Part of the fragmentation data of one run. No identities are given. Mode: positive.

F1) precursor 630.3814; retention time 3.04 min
peakList <- data.frame(mz = c(630.3765, 531.2690, 451.2832, 100.1098, 467.3845, 531.2381, 529.3140, 510.3350, 220.1798, 83.0812, 119.0856, 570.2882),
  intensity = c(100, 21, 12, 10, 9, 6, 6, 6, 5, 5, 5, 2))

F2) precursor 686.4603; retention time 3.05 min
peakList <- data.frame(mz = c(408.3095, 686.4667, 250.1793, 221.1747, 391.2866, 266.1665, 301.1409, 149.0204, 406.3003, 249.1878, 334.3030, 362.3069, 150.0862, 362.2990, 406.2747, 248.1570, 279.1555, 206.1484, 362.2832, 123.0820, 407.0241, 301.1553, 81.0228),
  intensity = c(100, 67, 28, 23, 22, 15, 10, 7, 6, 5, 5, 5, 4, 3, 3, 3, 2, 2, 2, 2, 2, 1, 1))

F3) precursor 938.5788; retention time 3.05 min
peakList <- data.frame(mz = c(938.5760, 408.3107, 553.2571, 362.2981, 221.1750, 266.1758, 660.2848, 250.1707, 531.2718, 301.1398, 206.1485, 250.1869, 660.2559, 531.3129, 406.3111, 406.2946, 548.2775, 136.0725, 878.5443, 119.0775, 222.1824),
  intensity = c(100, 74, 64, 15, 15, 13, 12, 12, 12, 9, 5, 5, 3, 3, 3, 3, 2, 2, 2, 1, 1))

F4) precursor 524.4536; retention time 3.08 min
peakList <- data.frame(mz = c(524.4509, 507.4162, 257.2465, 373.2471, 315.2991, 131.1035, 184.0728, 464.2979, 89.0553),
  intensity = c(100, 59, 19, 7, 7, 4, 2, 2, 1))

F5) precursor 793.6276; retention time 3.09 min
peakList <- data.frame(mz = c(793.6242, 408.3051, 408.3227, 250.1815, 608.2623, 59.0628, 221.1759, 184.0777, 664.3398, 776.4113, 776.4584, 145.1206),
  intensity = c(100, 50, 44, 36, 24, 24, 22, 16, 15, 11, 11, 10))

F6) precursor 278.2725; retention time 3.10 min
peakList <- data.frame(mz = c(149.0232, 158.0106, 205.0879, 98.9763, 261.2429, 218.0364, 261.0308, 260.1582, 243.1155, 121.0288, 243.1349, 115.0798, 201.0463, 102.1218, 261.1585, 236.1893, 199.1685),
  intensity = c(100, 37, 36, 18, 9, 8, 4, 4, 4, 4, 4, 3, 3, 3, 2, 2, 2))

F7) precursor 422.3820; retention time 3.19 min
peakList <- data.frame(mz = c(405.3542, 422.3810, 195.1208, 133.0853, 323.2275, 405.2661, 177.1126, 144.1043, 85.1068, 387.3214, 371.1985, 351.3085, 89.0593, 57.0720, 404.2849, 387.3422, 339.2104, 327.0406, 127.1464, 59.0619, 209.1491, 405.3959, 381.1959),
  intensity = c(100, 50, 12, 6, 6, 4, 3, 3, 2, 2, 2, 2, 2, 2, 2, 2, 2, 2, 2, 1, 1, 1, 1))

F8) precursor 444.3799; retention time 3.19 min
peakList <- data.frame(mz = c(444.3785, 324.2280, 59.0629, 310.2137, 323.2186, 384.2423, 309.2082, 384.2698, 427.3878, 427.3419, 257.2475, 383.2493, 342.2346, 326.1646, 307.2477, 185.1250, 426.3506, 403.2441, 175.1517),
  intensity = c(100, 37, 35, 12, 9, 6, 6, 5, 3, 2, 2, 2, 2, 1, 1, 1, 1, 1, 1))

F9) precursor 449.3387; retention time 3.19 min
peakList <- data.frame(mz = c(449.3389, 367.2798, 59.0630, 389.2564, 414.3419, 393.0745, 104.9918, 307.2402, 307.2534, 315.2204, 408.3291, 407.2717, 348.2702, 432.3341, 389.3042, 379.9031, 184.0770, 405.2717, 315.2392, 137.0170, 431.2163),
  intensity = c(100, 53, 30, 17, 4, 4, 4, 4, 4, 3, 3, 2, 2, 1, 1, 1, 1, 1, 1, 1, 1))

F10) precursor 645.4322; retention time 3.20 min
peakList <- data.frame(mz = c(301.1404, 367.2820, 301.0710, 585.3987, 603.4105, 133.0808, 482.4046, 585.4175, 471.2737, 628.4744, 586.0980, 177.0894, 585.3551),
  intensity = c(100, 9, 5, 4, 3, 2, 2, 2, 1, 1, 1, 1, 1))

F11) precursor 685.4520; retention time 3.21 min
peakList <- data.frame(mz = c(644.4572, 650.4208, 219.1753, 432.2513, 603.3647, 625.3719, 172.0367, 644.3217, 214.0800, 379.2570, 340.9445, 667.4726, 649.5086, 625.4075, 430.0702, 625.1711, 609.3599, 341.0226, 257.1162, 429.0945, 401.2060, 341.2064, 341.1673, 650.3890, 221.0843, 467.2257, 206.1248, 59.0614),
  intensity = c(100, 44, 30, 27, 26, 16, 14, 14, 9, 8, 8, 6, 6, 5, 5, 5, 4, 4, 4, 4, 4, 3, 3, 3, 3, 3, 3, 2))

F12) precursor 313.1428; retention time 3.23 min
peakList <- data.frame(mz = c(149.0235, 91.0556, 313.1431, 205.0836, 296.1767, 121.0285, 239.0728, 170.0858, 57.0758, 84.0836, 296.2034, 295.1865, 81.0716, 69.0730, 59.0655, 121.0642),
  intensity = c(100, 69, 64, 33, 4, 4, 3, 3, 2, 2, 2, 2, 1, 1, 1, 1))

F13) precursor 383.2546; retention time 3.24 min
peakList <- data.frame(mz = c(323.2265, 383.2528, 301.1404, 365.3185, 324.2310, 291.2651, 341.2289, 322.2226),
  intensity = c(100, 60, 5, 3, 2, 2, 1, 1))

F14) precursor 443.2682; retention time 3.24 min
peakList <- data.frame(mz = c(323.2248, 443.2670, 309.2086, 383.2489, 341.2330, 324.2288),
  intensity = c(100, 36, 29, 25, 5, 3))

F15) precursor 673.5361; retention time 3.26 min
peakList <- data.frame(mz = c(329.2428, 673.5301, 367.2827, 613.4998, 389.2630, 631.5151, 315.2230),
  intensity = c(100, 79, 15, 12, 6, 2, 2))

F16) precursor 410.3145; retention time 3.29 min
peakList <- data.frame(mz = c(251.1807, 252.1851, 222.1748, 223.1798, 221.1706, 393.2942, 322.3058, 375.3449, 364.3110, 250.1733, 132.1367, 267.1765, 392.3345, 149.0216, 296.1851, 393.3808, 393.2576, 150.0260, 350.2827, 121.1011, 339.3348, 268.1798, 81.0179, 81.0713, 351.3190, 309.2375, 136.0411, 266.1651),
  intensity = c(100, 82, 80, 70, 63, 60, 57, 55, 39, 35, 34, 33, 31, 24, 23, 22, 22, 22, 21, 20, 19, 18, 18, 17, 17, 16, 16, 15))

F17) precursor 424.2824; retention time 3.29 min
peakList <- data.frame(mz = c(323.2263, 424.2834, 237.1485, 383.2463, 383.2866, 364.2531, 341.2437, 266.1492, 222.1226, 96.9918, 378.2720),
  intensity = c(100, 33, 17, 14, 4, 4, 3, 3, 2, 1, 1))

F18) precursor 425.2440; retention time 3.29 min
peakList <- data.frame(mz = c(324.2288, 323.2245, 237.1458, 238.1503, 384.2565, 365.2605, 384.2825, 384.2403, 343.1929, 229.2036, 267.1586, 341.2285, 323.2442, 287.1952, 383.2451, 342.2434, 110.0030, 266.1465, 408.3191, 407.3356, 161.1342, 237.1063, 425.2462, 364.2479, 69.0689, 135.1232, 283.1385, 274.2628),
  intensity = c(100, 25, 21, 16, 13, 11, 11, 9, 5, 5, 4, 4, 3, 3, 3, 3, 3, 3, 2, 2, 2, 2, 2, 1, 1, 1, 1, 1))

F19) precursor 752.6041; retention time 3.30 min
peakList <- data.frame(mz = c(408.3101, 219.1735, 735.4251, 391.2857, 735.4660, 752.6022, 534.4532, 693.3986, 221.1725, 220.1744, 250.1828, 735.3977, 734.4698, 184.0768, 569.4420, 717.4673, 690.5128, 163.1065, 362.2976, 566.2753, 499.3005, 266.1704, 222.1834, 632.4579, 693.5332, 692.4149, 623.2981, 569.4116),
  intensity = c(100, 79, 56, 45, 38, 34, 33, 32, 28, 26, 25, 16, 16, 15, 14, 13, 13, 13, 11, 11, 11, 11, 10, 10, 10, 10, 9, 9))

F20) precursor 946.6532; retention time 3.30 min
peakList <- data.frame(mz = c(602.3575, 946.6633, 651.3223, 601.3602, 886.6572, 818.4667, 401.2256, 561.4758, 929.4745, 401.2001, 887.4192, 886.3894, 946.6445, 928.5410, 916.5632, 886.6289, 561.3505),
  intensity = c(100, 25, 10, 9, 9, 9, 8, 7, 7, 5, 5, 5, 4, 2, 2, 2, 2))

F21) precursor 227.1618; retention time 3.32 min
peakList <- data.frame(mz = c(210.1857, 126.0912, 209.1830, 168.0982, 174.1338, 192.1408, 109.1053, 82.0727, 96.0916, 91.0585, 149.0948, 144.1608, 142.0806, 108.0794, 210.1686, 191.1306, 143.1483, 132.0917, 108.0860, 57.0721, 95.0829, 181.1689, 100.0368, 98.0213, 81.0701, 69.0708),
  intensity = c(100, 86, 44, 39, 30, 28, 26, 23, 22, 19, 18, 18, 18, 16, 15, 14, 12, 12, 10, 8, 7, 7, 5, 5, 5, 4))

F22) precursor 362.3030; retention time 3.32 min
peakList <- data.frame(mz = c(327.2899, 362.3036, 345.2986, 253.2511, 327.2437, 309.2428, 345.2262, 277.2240, 235.2449, 97.1023, 95.0872, 295.2382, 123.1152, 71.0881, 326.2819, 81.0717, 125.0957, 277.2052, 240.9815, 191.1053, 271.2607, 253.2693, 85.1009, 101.0594, 57.0784, 83.0893, 137.0650, 302.1438),
  intensity = c(100, 84, 66, 18, 12, 9, 8, 7, 6, 6, 4, 4, 4, 4, 4, 4, 3, 3, 3, 3, 3, 2, 2, 2, 2, 2, 2, 2))

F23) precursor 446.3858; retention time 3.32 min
peakList <- data.frame(mz = c(446.3869, 405.2278, 59.0633, 411.3024, 405.3098, 60.0654, 60.0694, 429.2709, 405.3294, 310.2133, 163.1458, 228.2054, 60.0820, 323.2266, 84.0841),
  intensity = c(100, 28, 24, 13, 8, 7, 5, 4, 4, 3, 3, 3, 2, 1, 1))

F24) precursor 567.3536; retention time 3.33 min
peakList <- data.frame(mz = c(567.3588, 349.1880, 507.0649, 349.2118, 463.2704, 219.1657, 182.1286, 59.0732),
  intensity = c(100, 20, 2, 2, 2, 1, 1, 1))

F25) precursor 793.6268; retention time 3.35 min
peakList <- data.frame(mz = c(408.2967, 793.6206, 221.1766, 776.4787, 730.4702, 730.4302, 391.2836, 136.0426, 149.0232, 720.4005, 776.6002, 250.1846, 776.5475, 775.5185, 403.1755, 184.0767, 219.1720, 474.2629, 776.5781, 757.5181, 413.2647, 733.4268, 733.5203, 391.3066, 403.3583, 177.1618, 273.2554, 59.0648),
  intensity = c(100, 29, 9, 4, 4, 4, 4, 3, 3, 3, 3, 3, 2, 2, 2, 2, 2, 2, 2, 2, 2, 2, 2, 2, 1, 1, 1, 1))

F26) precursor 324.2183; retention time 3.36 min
peakList <- data.frame(mz = c(324.2212, 149.0215, 279.1591, 205.0828, 307.1834, 307.2444, 279.0909, 97.0622, 179.1093, 307.2329, 279.1015, 59.0507),
  intensity = c(100, 43, 39, 21, 14, 13, 4, 3, 3, 3, 3, 2))

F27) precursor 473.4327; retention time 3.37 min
peakList <- data.frame(mz = c(413.2658, 59.0618, 88.1106, 338.1762, 415.2765, 102.1256, 340.2047, 455.3592, 414.2469, 432.2475, 97.1016),
  intensity = c(100, 59, 53, 20, 15, 14, 12, 11, 10, 7, 3))

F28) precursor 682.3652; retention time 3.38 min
peakList <- data.frame(mz = c(682.3721, 637.3427, 665.3340, 673.9727, 581.2863, 531.2783, 637.3008, 525.2065, 665.3679, 59.0632, 353.1849, 353.1991, 309.1862, 177.1117, 133.0816, 609.2950, 581.2249, 119.0854),
  intensity = c(100, 24, 6, 4, 4, 3, 3, 3, 2, 2, 2, 1, 1, 1, 1, 1, 1, 1))

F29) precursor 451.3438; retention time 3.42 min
peakList <- data.frame(mz = c(451.3484, 59.0625, 350.2478, 60.0791, 433.4165, 280.1614, 173.0766, 349.2496, 60.0599, 416.3282, 410.2624, 350.2286, 61.0638, 301.1344),
  intensity = c(100, 18, 9, 6, 5, 4, 4, 4, 3, 3, 3, 2, 1, 1))

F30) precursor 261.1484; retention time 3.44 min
peakList <- data.frame(mz = c(98.9742, 201.0713, 244.1553, 128.9568, 226.1414, 99.9796, 160.0376, 98.9866, 201.0192, 159.0290, 149.0247, 140.0042, 124.1232),
  intensity = c(100, 93, 73, 43, 42, 42, 36, 28, 27, 24, 23, 22, 10))

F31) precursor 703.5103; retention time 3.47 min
peakList <- data.frame(mz = c(301.1450, 694.9977, 643.3059, 662.3044, 184.0757, 425.3180, 425.3289, 425.3374, 661.3065, 219.1768, 313.3318, 643.3420, 312.1599, 133.0869),
  intensity = c(100, 62, 36, 33, 33, 29, 29, 24, 24, 10, 8, 6, 4, 3))

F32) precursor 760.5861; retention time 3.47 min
peakList <- data.frame(mz = c(760.5847, 184.0721, 659.2755),
  intensity = c(100, 13, 3))

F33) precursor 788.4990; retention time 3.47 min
peakList <- data.frame(mz = c(184.0720, 770.5300, 603.5128, 729.4722, 603.5381, 398.2856, 185.0773, 59.0632, 397.2849),
  intensity = c(100, 39, 31, 30, 21, 17, 15, 15, 11))

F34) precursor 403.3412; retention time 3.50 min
peakList <- data.frame(mz = c(385.3356, 302.1379, 368.3416, 244.1967, 386.2676, 385.3652, 280.9257, 137.0802, 101.0552, 71.0502, 386.1969, 57.0690, 101.0644, 59.0609, 173.1385, 386.3397, 158.1043, 125.1099, 83.0509, 81.0765, 55.0647),
  intensity = c(100, 5, 5, 5, 4, 4, 3, 3, 3, 3, 3, 3, 2, 2, 2, 2, 2, 2, 1, 1, 1))

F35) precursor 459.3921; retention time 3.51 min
peakList <- data.frame(mz = c(301.1389, 399.2543, 442.3181, 424.3585, 88.1145, 441.3349, 59.0628, 69.0497, 399.2697, 382.3213, 424.3919, 89.1195, 400.2521, 315.1726, 367.4035, 339.2367, 423.3451, 301.1676, 301.2393),
  intensity = c(100, 50, 33, 27, 27, 27, 24, 17, 15, 9, 8, 8, 7, 7, 7, 7, 5, 4, 4))

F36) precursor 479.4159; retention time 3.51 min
peakList <- data.frame(mz = c(88.1124, 89.1162, 461.3893, 149.0285, 419.2573, 413.2632, 89.0708, 391.2922, 401.3483, 337.2560),
  intensity = c(100, 23, 2, 2, 2, 2, 2, 2, 1, 1))

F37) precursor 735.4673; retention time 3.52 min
peakList <- data.frame(mz = c(735.4688, 606.3196, 550.2625, 219.1720, 282.1123, 718.4280, 184.0784, 219.1794, 444.2030, 185.0777, 662.3835, 606.3474, 163.1084, 494.1870, 392.2966, 662.3690, 494.2062, 444.2202, 413.2692, 184.0659, 631.2128, 550.2357, 163.1234, 717.6187),
  intensity = c(100, 33, 13, 7, 6, 6, 4, 4, 4, 4, 4, 3, 3, 2, 2, 2, 2, 2, 2, 2, 1, 1, 1, 1))

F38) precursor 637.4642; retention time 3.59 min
peakList <- data.frame(mz = c(637.4654, 581.2418, 517.3204, 525.1765, 577.3539, 628.9626, 515.2573, 577.2739, 393.0902, 449.1466, 337.0265, 469.1015, 577.4063, 579.4196, 577.2452, 575.2574, 133.0898, 581.3028),
  intensity = c(100, 92, 67, 29, 18, 12, 11, 11, 9, 8, 7, 5, 4, 4, 4, 4, 3, 3))

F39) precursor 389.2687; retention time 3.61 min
peakList <- data.frame(mz = c(149.0228, 372.3175, 389.2661, 129.0539, 130.0568, 167.0324, 242.1815, 147.0647, 111.0442, 371.3187, 259.1926, 260.1916, 69.0715, 279.1649, 261.1558, 277.1455, 259.1365, 111.1168, 71.0888, 263.0227, 129.1292, 101.0620, 148.0683, 112.0430, 59.0622, 241.1932, 57.0726, 260.2067),
  intensity = c(100, 97, 48, 23, 13, 12, 12, 11, 10, 9, 7, 7, 6, 5, 5, 5, 5, 5, 4, 3, 3, 3, 3, 3, 3, 3, 3, 3))

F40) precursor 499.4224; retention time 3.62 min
peakList <- data.frame(mz = c(499.4223, 59.0613, 373.9779, 295.2019, 481.2139, 458.2923, 80.9472, 481.3780, 463.2717, 59.0711, 439.0445, 413.2558, 88.1093, 179.0688, 482.3245, 482.3741, 471.3985, 464.3827, 335.1231),
  intensity = c(100, 12, 6, 5, 3, 2, 2, 2, 2, 2, 2, 2, 1, 1, 1, 1, 1, 1, 1))

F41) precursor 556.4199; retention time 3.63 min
peakList <- data.frame(mz = c(556.4266, 177.0905, 371.2220, 539.4109, 413.2578, 251.0888, 539.4534, 133.0630, 539.2567, 133.0903, 539.4324, 89.0583, 496.2296, 373.1009, 207.1067, 278.1512, 539.2797, 539.3616),
  intensity = c(100, 31, 11, 7, 3, 3, 2, 2, 1, 1, 1, 1, 1, 1, 1, 1, 1, 1))

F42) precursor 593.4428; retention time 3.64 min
peakList <- data.frame(mz = c(593.4423, 584.9265, 133.0848, 576.4055, 279.1609, 533.2448, 199.1207, 575.4828, 175.1002, 535.1675, 533.3145, 89.0576, 576.3458, 59.0654, 177.1090, 385.3723, 203.0354, 341.3268, 309.1971, 547.3267, 531.1915, 155.1012, 413.2758, 533.2200, 85.0999),
  intensity = c(100, 19, 6, 5, 3, 3, 2, 2, 2, 2, 2, 2, 1, 1, 1, 1, 1, 1, 1, 1, 1, 1, 1, 1, 1))

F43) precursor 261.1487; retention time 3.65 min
peakList <- data.frame(mz = c(159.0336, 98.9778, 159.9990, 140.0010, 200.0281, 160.0363, 141.0048, 158.9943, 99.9781, 100.0409),
  intensity = c(100, 97, 70, 47, 45, 40, 38, 30, 16, 8))

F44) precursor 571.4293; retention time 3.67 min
peakList <- data.frame(mz = c(571.4321, 562.9288, 562.9059, 413.2671, 89.0614, 428.2665, 133.0868, 177.1082, 122.0664, 353.2126, 413.2808, 527.2177, 436.7815, 536.4536, 99.1232),
  intensity = c(100, 12, 10, 7, 7, 6, 5, 4, 4, 3, 2, 2, 1, 1, 1))

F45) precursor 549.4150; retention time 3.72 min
peakList <- data.frame(mz = c(549.4166, 489.2509, 317.1113, 540.8923, 540.9145, 532.2979, 133.0879, 532.2589, 119.0847, 406.2546, 377.1322, 335.1361, 177.1105, 271.1174, 221.1457, 59.0628, 89.0574, 532.3809, 117.0908, 204.9840),
  intensity = c(100, 25, 21, 19, 17, 6, 5, 5, 4, 3, 3, 3, 3, 3, 2, 2, 2, 1, 1, 1))

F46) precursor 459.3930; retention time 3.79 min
peakList <- data.frame(mz = c(459.3958, 59.0626, 301.1419, 424.3637, 401.3499, 424.3212, 88.1107, 442.3194, 442.3901, 398.9808, 442.3575, 316.1781, 399.2783, 441.3591, 174.1343, 69.0468, 315.1866, 229.1979, 371.3380, 227.1778, 339.2508, 189.1611, 162.1361, 399.3037, 175.0177, 178.1644, 119.0849, 121.0645),
  intensity = c(100, 42, 18, 8, 4, 3, 3, 3, 3, 3, 2, 2, 2, 2, 1, 1, 1, 1, 1, 1, 1, 1, 1, 1, 1, 1, 1, 1))

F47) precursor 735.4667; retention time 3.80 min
peakList <- data.frame(mz = c(735.4692, 494.1914, 400.1517, 219.1722, 550.2557, 606.3254, 184.0744, 718.4295, 335.1294, 107.0503, 606.2959, 163.1106, 606.3072, 675.1678, 606.3577, 662.3638, 213.0904, 327.0652, 718.4711, 438.1137, 675.3256, 388.1491, 662.4026, 593.3584),
  intensity = c(100, 26, 9, 5, 3, 2, 2, 1, 1, 1, 1, 1, 1, 1, 1, 1, 1, 1, 1, 1, 1, 1, 1, 1))

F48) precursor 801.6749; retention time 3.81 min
peakList <- data.frame(mz = c(401.3419, 801.6708, 413.2757, 392.2875, 393.2852, 411.2658, 280.1608, 391.2971, 394.2908, 383.3243, 149.0236, 411.2437, 411.3190, 642.5089, 393.3048, 783.4795),
  intensity = c(100, 9, 5, 4, 3, 2, 2, 2, 2, 2, 2, 1, 1, 1, 1, 1))

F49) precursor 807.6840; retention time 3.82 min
peakList <- data.frame(mz = c(807.6786, 407.3515, 407.3175, 425.3538, 414.2673, 416.2715, 789.5643, 417.3792, 417.3555, 415.2640, 406.3488, 184.0723, 749.6178, 219.1799, 790.5163, 790.4509, 790.4827, 417.2909, 506.3548, 413.2581, 406.0534, 805.0613, 789.5068, 755.4954, 734.3575, 734.4274, 666.4912, 618.5200),
  intensity = c(100, 22, 17, 5, 5, 4, 3, 2, 2, 2, 2, 2, 2, 2, 2, 1, 1, 1, 1, 1, 1, 1, 1, 1, 1, 1, 1, 1))

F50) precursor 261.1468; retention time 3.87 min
peakList <- data.frame(mz = c(98.9748, 99.9789, 160.0353, 159.0300, 261.1490, 201.0558, 141.0018, 140.0031, 158.9980, 160.0010, 114.0684, 201.0238, 183.1073, 141.0114, 56.9677, 220.1083, 200.0175, 178.1498, 72.0513),
  intensity = c(100, 38, 36, 28, 25, 20, 16, 15, 11, 10, 9, 6, 6, 5, 3, 3, 3, 3, 2))

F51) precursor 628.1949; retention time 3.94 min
peakList <- data.frame(mz = c(371.1013, 628.1926, 355.0696, 445.1197, 223.0631, 281.0504, 266.9987, 341.0176, 429.0884, 593.1574, 297.0820, 611.1682, 207.0314, 241.0739, 389.1066, 73.0477, 149.0434, 147.0629, 577.1336, 611.3170),
  intensity = c(100, 86, 82, 29, 22, 18, 18, 17, 14, 8, 7, 6, 6, 3, 3, 2, 1, 1, 1, 1))

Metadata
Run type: pooled QC
Method: positive mode QTOF
Title: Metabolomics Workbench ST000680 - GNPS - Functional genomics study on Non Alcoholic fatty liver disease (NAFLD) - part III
